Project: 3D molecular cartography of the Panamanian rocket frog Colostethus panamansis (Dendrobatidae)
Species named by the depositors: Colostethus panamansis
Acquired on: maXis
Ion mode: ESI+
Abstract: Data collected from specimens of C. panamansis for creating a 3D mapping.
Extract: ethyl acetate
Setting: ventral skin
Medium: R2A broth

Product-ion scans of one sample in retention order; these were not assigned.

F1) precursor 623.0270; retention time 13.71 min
331.9642 / 15, 393.9782 / 22, 413.9784 / 20, 415.9706 / 18, 455.9905 / 20
477.9862 / 28, 540.0078 / 89, 541.0010 / 19, 558.0143 / 28, 623.0330 / 100

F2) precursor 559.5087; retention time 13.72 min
132.0610 / 70, 209.0743 / 67, 248.0206 / 61, 340.1214 / 64, 343.0710 / 61
405.2429 / 70, 415.1631 / 89, 515.3259 / 59, 557.1945 / 58, 557.4334 / 100

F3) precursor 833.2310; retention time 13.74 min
167.0556 / 21, 239.0946 / 45, 281.0503 / 15, 285.0073 / 17, 299.0586 / 64
355.0672 / 100, 356.0684 / 29, 357.0641 / 24, 359.0250 / 20, 415.0310 / 25

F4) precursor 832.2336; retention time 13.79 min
167.0553 / 25, 239.0966 / 41, 299.0603 / 71, 300.0613 / 20, 355.0684 / 100
356.0679 / 30, 357.0694 / 17, 359.0278 / 25, 415.0357 / 22, 429.0861 / 18

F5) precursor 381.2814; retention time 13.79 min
113.0651 / 12, 166.0902 / 16, 178.0813 / 17, 234.1143 / 19, 236.1305 / 19
263.1338 / 12, 291.1710 / 54, 336.2281 / 100, 337.2298 / 17, 379.2563 / 16

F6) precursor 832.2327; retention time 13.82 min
167.0543 / 18, 225.0417 / 19, 239.0933 / 44, 299.0618 / 48, 300.0627 / 17
355.0691 / 100, 356.0687 / 28, 357.0698 / 20, 359.0257 / 20, 415.0351 / 17

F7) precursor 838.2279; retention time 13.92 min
225.0413 / 30, 239.0934 / 70, 240.0975 / 29, 241.0933 / 38, 299.0591 / 49
300.0615 / 50, 301.0629 / 41, 355.0693 / 63, 356.0708 / 43, 357.0684 / 100

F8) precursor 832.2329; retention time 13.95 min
167.0553 / 23, 225.0414 / 15, 239.0942 / 48, 299.0609 / 56, 300.0612 / 14
355.0688 / 100, 356.0712 / 23, 357.0672 / 18, 359.0276 / 25, 415.0345 / 21

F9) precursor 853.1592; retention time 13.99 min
223.0631 / 20, 285.0026 / 16, 300.0605 / 16, 355.0721 / 100, 356.0731 / 24
359.0275 / 23, 371.1061 / 20, 373.0867 / 23, 429.0836 / 27, 851.5229 / 18

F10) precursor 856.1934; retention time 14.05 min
132.9881 / 11, 226.9487 / 10, 301.0543 / 14, 355.0692 / 15, 357.0664 / 24
359.0301 / 11, 361.0332 / 12, 430.0952 / 13, 854.1675 / 14, 856.2047 / 100

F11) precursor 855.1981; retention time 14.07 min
216.9182 / 13, 218.9156 / 9, 226.9476 / 14, 239.0913 / 10, 299.0648 / 19
311.0220 / 10, 355.0753 / 19, 357.0701 / 24, 853.1710 / 31, 855.1978 / 100

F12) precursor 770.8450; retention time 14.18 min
158.9646 / 12, 175.0403 / 2, 226.9514 / 100, 228.9591 / 2, 294.9376 / 8
362.9268 / 26, 383.9731 / 2, 430.9140 / 12, 498.9044 / 3, 767.5708 / 2

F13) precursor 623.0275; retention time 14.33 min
331.9565 / 10, 393.9685 / 28, 395.9680 / 9, 413.9760 / 18, 455.9878 / 23
475.9901 / 19, 477.9900 / 37, 540.0072 / 100, 558.0192 / 26, 623.0316 / 98

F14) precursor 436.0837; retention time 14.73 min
99.0564 / 12, 112.0734 / 9, 178.0742 / 74, 179.0705 / 14, 180.0792 / 9
224.0788 / 100, 225.0790 / 11, 354.2099 / 9, 390.1849 / 11, 419.1985 / 10

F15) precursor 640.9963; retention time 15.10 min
126.0864 / 44, 211.1159 / 43, 496.5892 / 47, 500.1311 / 42, 521.2173 / 41
522.4677 / 56, 554.3885 / 43, 602.0267 / 100, 613.3185 / 47, 622.2089 / 42

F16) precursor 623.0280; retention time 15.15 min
331.9536 / 13, 393.9692 / 23, 413.9760 / 13, 415.9726 / 15, 455.9862 / 22
475.9922 / 24, 477.9886 / 38, 540.0062 / 95, 558.0157 / 35, 623.0317 / 100

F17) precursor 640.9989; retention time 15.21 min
338.1396 / 58, 457.2029 / 36, 462.7153 / 34, 484.5818 / 39, 510.7751 / 38
526.1572 / 42, 533.9706 / 35, 537.2506 / 37, 602.0298 / 100, 622.0311 / 46

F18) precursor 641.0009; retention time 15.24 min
136.0761 / 75, 152.0570 / 67, 157.1004 / 67, 299.8173 / 52, 535.6230 / 57
542.8742 / 48, 597.3319 / 63, 602.0206 / 100, 615.5735 / 51, 640.9959 / 59

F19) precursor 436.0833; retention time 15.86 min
97.0729 / 6, 129.0999 / 7, 178.0722 / 100, 179.0727 / 11, 224.0758 / 63
225.0784 / 11, 225.1257 / 6, 230.1106 / 6, 372.6630 / 5, 375.9733 / 5

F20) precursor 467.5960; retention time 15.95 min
97.0276 / 8, 112.0477 / 10, 152.0544 / 18, 178.0709 / 18, 179.1156 / 5
190.0726 / 9, 208.0833 / 16, 236.0728 / 8, 254.0878 / 100, 255.0924 / 12

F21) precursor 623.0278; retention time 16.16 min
331.9538 / 14, 393.9692 / 26, 413.9751 / 14, 415.9717 / 13, 455.9868 / 18
475.9937 / 25, 477.9909 / 38, 540.0060 / 87, 558.0160 / 27, 623.0323 / 100

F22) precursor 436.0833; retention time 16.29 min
147.1115 / 8, 152.0597 / 8, 178.0723 / 100, 206.0710 / 8, 224.0773 / 99
287.9867 / 8, 305.9941 / 14, 323.9614 / 6, 329.1484 / 6, 365.8428 / 6

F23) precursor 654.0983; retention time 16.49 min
136.0614 / 100, 152.0523 / 32, 213.0101 / 8, 279.1819 / 8, 350.1398 / 10
378.0772 / 8, 542.0621 / 9, 578.2769 / 8, 603.6295 / 9, 622.0271 / 24

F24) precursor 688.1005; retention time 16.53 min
152.0555 / 100, 153.0568 / 8, 174.0408 / 7, 314.1104 / 14, 364.0627 / 16
365.0598 / 8, 380.9942 / 5, 506.2572 / 6, 564.6825 / 6, 624.0391 / 5

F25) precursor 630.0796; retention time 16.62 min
112.0502 / 100, 113.0522 / 7, 152.0513 / 12, 176.9960 / 7, 297.0915 / 6
306.0443 / 10, 502.2310 / 7, 510.0230 / 7, 522.1689 / 7, 595.9172 / 6

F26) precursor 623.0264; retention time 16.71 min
393.9725 / 22, 413.9793 / 15, 415.9743 / 16, 455.9876 / 16, 475.9955 / 23
477.9912 / 37, 540.0073 / 96, 541.0096 / 13, 558.0163 / 32, 623.0322 / 100

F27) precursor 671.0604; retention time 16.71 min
97.0315 / 8, 130.0540 / 7, 152.0560 / 94, 152.0960 / 7, 253.0044 / 7
347.0258 / 100, 465.2115 / 7, 622.0442 / 10, 623.0400 / 23, 624.0309 / 9

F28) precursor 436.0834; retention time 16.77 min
112.0508 / 5, 151.0577 / 4, 152.0566 / 5, 178.0729 / 100, 179.0725 / 24
190.9696 / 5, 213.0918 / 5, 224.0781 / 84, 225.0789 / 9, 307.0551 / 5

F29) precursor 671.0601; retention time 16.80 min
120.9700 / 10, 152.0561 / 100, 154.0482 / 10, 234.9960 / 8, 296.0922 / 10
347.0241 / 58, 348.0310 / 8, 583.5140 / 9, 622.0281 / 9, 623.0245 / 9

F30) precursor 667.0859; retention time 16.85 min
97.0294 / 12, 152.0571 / 48, 168.0682 / 8, 347.0308 / 14, 356.0175 / 8
362.0140 / 8, 368.1709 / 10, 540.0084 / 11, 622.0306 / 100, 623.0314 / 14

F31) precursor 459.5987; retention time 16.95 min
97.0291 / 12, 112.0512 / 41, 127.0406 / 8, 136.0596 / 69, 152.0567 / 100
153.0557 / 18, 193.0480 / 11, 320.3428 / 10, 348.0733 / 17, 389.7921 / 9

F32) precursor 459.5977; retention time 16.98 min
112.0513 / 25, 136.0603 / 43, 138.0869 / 7, 152.0559 / 100, 176.9922 / 9
227.1408 / 6, 278.0625 / 7, 288.0408 / 7, 347.0154 / 8, 348.0635 / 17

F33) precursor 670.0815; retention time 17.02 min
97.0330 / 10, 137.0615 / 7, 152.0559 / 53, 178.1064 / 7, 268.1203 / 8
289.9897 / 8, 429.4312 / 9, 558.0519 / 8, 622.0352 / 100, 623.0208 / 35

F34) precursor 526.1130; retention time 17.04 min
152.0556 / 100, 176.0580 / 12, 194.0676 / 18, 213.0193 / 11, 226.0935 / 11
278.0956 / 14, 296.0969 / 11, 314.1076 / 47, 327.0612 / 12, 457.2154 / 11

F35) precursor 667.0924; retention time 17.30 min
152.0593 / 41, 256.9810 / 8, 285.0321 / 8, 294.9712 / 6, 455.9920 / 8
540.0111 / 18, 622.0275 / 100, 623.0427 / 18, 640.2722 / 6, 649.9880 / 8

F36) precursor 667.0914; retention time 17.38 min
147.0431 / 8, 152.0549 / 16, 185.0342 / 8, 246.0785 / 8, 540.0042 / 10
554.8315 / 8, 622.0350 / 100, 623.0372 / 15, 624.0380 / 9, 638.7593 / 8

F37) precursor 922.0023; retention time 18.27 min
212.1309 / 5, 338.8620 / 4, 476.0558 / 4, 498.4214 / 4, 536.0405 / 5
548.9921 / 5, 790.9806 / 4, 880.9132 / 5, 908.9709 / 5, 922.0153 / 100

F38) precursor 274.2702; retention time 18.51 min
95.0860 / 3, 127.0335 / 3, 137.0244 / 3, 181.0584 / 3, 190.1593 / 3
254.1941 / 3, 256.2577 / 13, 257.2692 / 4, 258.2615 / 3, 274.2737 / 100

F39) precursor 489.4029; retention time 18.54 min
95.0889 / 6, 98.9839 / 8, 134.0417 / 7, 179.0726 / 6, 213.0201 / 6
227.0680 / 22, 444.3479 / 100, 445.3557 / 31, 446.3419 / 13, 489.4085 / 37

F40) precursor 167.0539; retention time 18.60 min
113.0266 / 12, 124.0848 / 15, 131.0356 / 15, 133.0132 / 46, 137.1101 / 12
139.1245 / 14, 149.0805 / 12, 151.0235 / 100, 153.0057 / 15, 167.0573 / 27

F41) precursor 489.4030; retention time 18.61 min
171.0848 / 9, 197.1136 / 14, 269.1377 / 9, 276.0703 / 11, 276.1620 / 9
444.2977 / 10, 444.3508 / 100, 445.3407 / 19, 446.3400 / 10, 489.4091 / 22

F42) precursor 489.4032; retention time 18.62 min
109.0282 / 12, 166.0866 / 7, 171.0601 / 8, 195.1115 / 8, 261.0269 / 7
444.3528 / 100, 445.3544 / 40, 446.3529 / 25, 447.3409 / 8, 489.4076 / 48

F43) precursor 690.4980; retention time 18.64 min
136.0597 / 9, 152.0539 / 13, 178.0859 / 9, 237.2163 / 14, 239.2321 / 15
280.2632 / 10, 547.4679 / 17, 549.4885 / 100, 550.4974 / 53, 551.4926 / 20

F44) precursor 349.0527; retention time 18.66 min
136.0644 / 12, 137.0449 / 100, 138.0511 / 8, 158.0643 / 11, 188.0907 / 8
247.9973 / 9, 252.0592 / 10, 296.0178 / 7, 303.0938 / 9, 333.2901 / 9

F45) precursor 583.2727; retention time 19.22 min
97.1017 / 9, 119.0387 / 9, 120.0842 / 9, 203.1736 / 8, 311.1003 / 10
393.2721 / 9, 557.9472 / 8, 558.0208 / 28, 581.2580 / 8, 583.2780 / 100

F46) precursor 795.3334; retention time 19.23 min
142.9369 / 4, 173.0881 / 5, 247.1219 / 4, 287.1484 / 4, 318.0542 / 4
358.1362 / 5, 452.1701 / 4, 705.3465 / 14, 749.3610 / 6, 795.3417 / 100

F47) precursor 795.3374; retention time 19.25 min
125.0619 / 7, 173.0715 / 6, 189.0882 / 11, 210.1215 / 6, 233.0387 / 6
343.1550 / 6, 496.2596 / 7, 705.3533 / 13, 706.3295 / 6, 795.3417 / 100

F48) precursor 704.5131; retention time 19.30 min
95.0853 / 5, 123.1174 / 5, 151.1489 / 4, 219.2090 / 5, 237.2151 / 3
294.2754 / 5, 311.2561 / 3, 563.5027 / 100, 564.5058 / 39, 565.5101 / 10

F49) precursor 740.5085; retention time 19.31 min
120.9677 / 15, 164.0067 / 37, 265.2532 / 13, 577.5175 / 13, 578.5231 / 16
599.4946 / 18, 601.5161 / 23, 603.5341 / 100, 697.4720 / 17, 737.5130 / 15

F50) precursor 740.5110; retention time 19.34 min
120.9657 / 35, 164.0079 / 62, 265.2563 / 26, 577.5255 / 61, 599.4988 / 20
600.5057 / 18, 603.5320 / 100, 697.4869 / 24, 737.4942 / 28, 738.4987 / 22

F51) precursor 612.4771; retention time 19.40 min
114.0548 / 18, 133.0617 / 9, 191.1777 / 16, 209.1901 / 27, 322.2375 / 85
323.2424 / 12, 340.2477 / 100, 341.2481 / 15, 358.2596 / 23, 609.4570 / 8

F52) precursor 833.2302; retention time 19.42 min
167.0551 / 19, 221.0820 / 26, 239.0985 / 21, 240.0903 / 27, 299.0614 / 46
300.0598 / 17, 355.0706 / 100, 356.0690 / 37, 359.0274 / 29, 415.0421 / 20

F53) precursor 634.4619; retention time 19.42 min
171.1003 / 9, 190.0500 / 9, 223.0648 / 10, 319.2226 / 12, 321.2426 / 10
323.2581 / 9, 380.2462 / 16, 495.4411 / 11, 591.3147 / 9, 634.4650 / 100

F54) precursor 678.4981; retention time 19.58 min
155.1776 / 5, 239.2372 / 6, 253.0739 / 5, 268.2668 / 12, 299.2491 / 5
495.2691 / 8, 537.4875 / 100, 538.4897 / 40, 539.4909 / 5, 673.3658 / 5

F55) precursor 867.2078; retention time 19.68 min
103.0749 / 16, 147.1069 / 9, 286.0776 / 7, 554.0093 / 100, 555.0107 / 28
561.4783 / 9, 563.5125 / 12, 564.5056 / 12, 565.4838 / 9, 850.2005 / 8

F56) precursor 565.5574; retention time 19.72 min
95.0854 / 7, 121.1007 / 10, 281.2948 / 15, 282.2815 / 100, 300.3118 / 10
309.3226 / 8, 310.3118 / 89, 311.3071 / 23, 327.3340 / 21, 563.3586 / 7

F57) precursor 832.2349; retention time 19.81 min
167.0529 / 20, 239.0961 / 31, 281.0526 / 25, 299.0591 / 33, 300.0584 / 18
355.0690 / 100, 356.0718 / 23, 357.0736 / 19, 359.0262 / 13, 415.0401 / 20

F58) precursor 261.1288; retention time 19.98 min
128.0638 / 8, 151.0962 / 7, 154.0766 / 14, 167.0719 / 11, 179.1299 / 8
201.1175 / 8, 203.1234 / 8, 217.1202 / 7, 221.1447 / 8, 261.1319 / 100

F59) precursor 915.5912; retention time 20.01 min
299.2564 / 4, 300.2636 / 5, 327.2911 / 6, 328.2904 / 5, 551.4966 / 6
552.5078 / 3, 645.3514 / 6, 646.3494 / 5, 673.3736 / 3, 915.6015 / 100

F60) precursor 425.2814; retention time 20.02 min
141.1264 / 78, 154.1372 / 56, 199.1738 / 59, 250.9843 / 60, 267.0068 / 60
327.9768 / 60, 328.0151 / 55, 333.1231 / 89, 381.2834 / 74, 423.1172 / 100

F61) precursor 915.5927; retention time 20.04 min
299.2509 / 6, 300.2646 / 2, 327.2888 / 8, 328.2892 / 7, 551.5217 / 2
552.5033 / 4, 645.3431 / 9, 646.3530 / 2, 673.3768 / 3, 915.5984 / 100

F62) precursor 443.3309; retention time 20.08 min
132.9865 / 7, 163.0729 / 5, 165.0528 / 5, 216.0289 / 5, 241.0194 / 7
295.1531 / 5, 312.1802 / 8, 396.2856 / 5, 441.3305 / 6, 443.3355 / 100

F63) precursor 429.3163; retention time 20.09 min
108.0863 / 3, 137.0717 / 9, 163.9586 / 4, 187.1052 / 4, 242.1355 / 3
327.1750 / 4, 371.1596 / 4, 382.2393 / 4, 427.3052 / 15, 429.3168 / 100

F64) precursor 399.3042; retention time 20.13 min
111.0793 / 5, 132.9889 / 4, 201.0931 / 4, 234.1086 / 5, 281.0984 / 4
291.1642 / 7, 329.1992 / 5, 336.2320 / 7, 397.2906 / 8, 399.3083 / 100

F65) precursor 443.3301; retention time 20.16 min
131.0047 / 5, 164.9918 / 6, 180.9473 / 5, 199.1373 / 5, 201.0631 / 5
270.9572 / 6, 278.0791 / 5, 327.9638 / 7, 399.2455 / 6, 443.3333 / 100

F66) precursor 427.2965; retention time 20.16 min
179.0744 / 7, 197.0824 / 6, 280.1518 / 6, 366.1903 / 6, 371.1526 / 9
382.2224 / 9, 383.2427 / 6, 408.2756 / 7, 425.2892 / 15, 427.2978 / 100

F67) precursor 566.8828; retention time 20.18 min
158.9635 / 45, 226.9548 / 100, 282.2756 / 32, 284.0906 / 7, 299.2513 / 10
309.3263 / 7, 310.3151 / 15, 312.3151 / 7, 327.2892 / 7, 327.3372 / 8

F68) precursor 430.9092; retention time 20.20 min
158.9647 / 100, 159.9738 / 9, 161.0151 / 10, 177.0519 / 8, 226.9480 / 50
303.0698 / 9, 387.1936 / 9, 428.3029 / 8, 429.2583 / 11, 429.3073 / 31

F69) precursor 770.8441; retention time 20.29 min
158.9660 / 11, 226.9511 / 100, 227.9543 / 5, 228.9549 / 4, 294.9368 / 9
298.0290 / 2, 362.9279 / 25, 363.9260 / 3, 364.9160 / 2, 430.9156 / 16

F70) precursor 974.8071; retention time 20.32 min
158.9633 / 9, 226.9496 / 100, 227.9534 / 11, 294.9381 / 15, 362.9269 / 48
430.9122 / 74, 498.9001 / 26, 566.8866 / 32, 634.8833 / 8, 702.8633 / 10

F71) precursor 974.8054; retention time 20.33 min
158.9650 / 16, 226.9504 / 100, 227.9557 / 6, 294.9369 / 11, 362.9262 / 72
430.9129 / 72, 498.9003 / 29, 566.8906 / 14, 634.8712 / 14, 702.8682 / 5

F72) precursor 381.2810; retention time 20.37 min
180.1014 / 11, 225.1652 / 13, 234.1106 / 42, 263.1397 / 22, 279.1823 / 11
291.1715 / 61, 292.1728 / 13, 336.2271 / 86, 337.2271 / 26, 381.2849 / 100

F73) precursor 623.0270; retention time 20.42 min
216.9216 / 16, 226.9514 / 38, 393.9742 / 18, 415.9729 / 20, 455.9911 / 19
475.9915 / 29, 477.9869 / 25, 540.0065 / 68, 558.0141 / 22, 623.0315 / 100

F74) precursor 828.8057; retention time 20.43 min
140.0636 / 9, 158.9630 / 21, 216.9235 / 21, 226.9511 / 100, 352.8958 / 24
362.9323 / 17, 420.8867 / 22, 430.9201 / 15, 488.8681 / 8, 762.5078 / 12

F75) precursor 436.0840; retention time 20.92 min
178.0719 / 100, 179.0951 / 8, 224.0778 / 47, 225.0865 / 10, 246.1157 / 8
254.0388 / 10, 286.0068 / 9, 351.0414 / 11, 375.8944 / 8, 389.1768 / 8

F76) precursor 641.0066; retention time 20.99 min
136.0786 / 77, 189.0847 / 58, 485.9857 / 54, 498.7815 / 62, 518.0201 / 73
533.3571 / 55, 549.6207 / 56, 596.0263 / 59, 602.0310 / 100, 608.7173 / 52
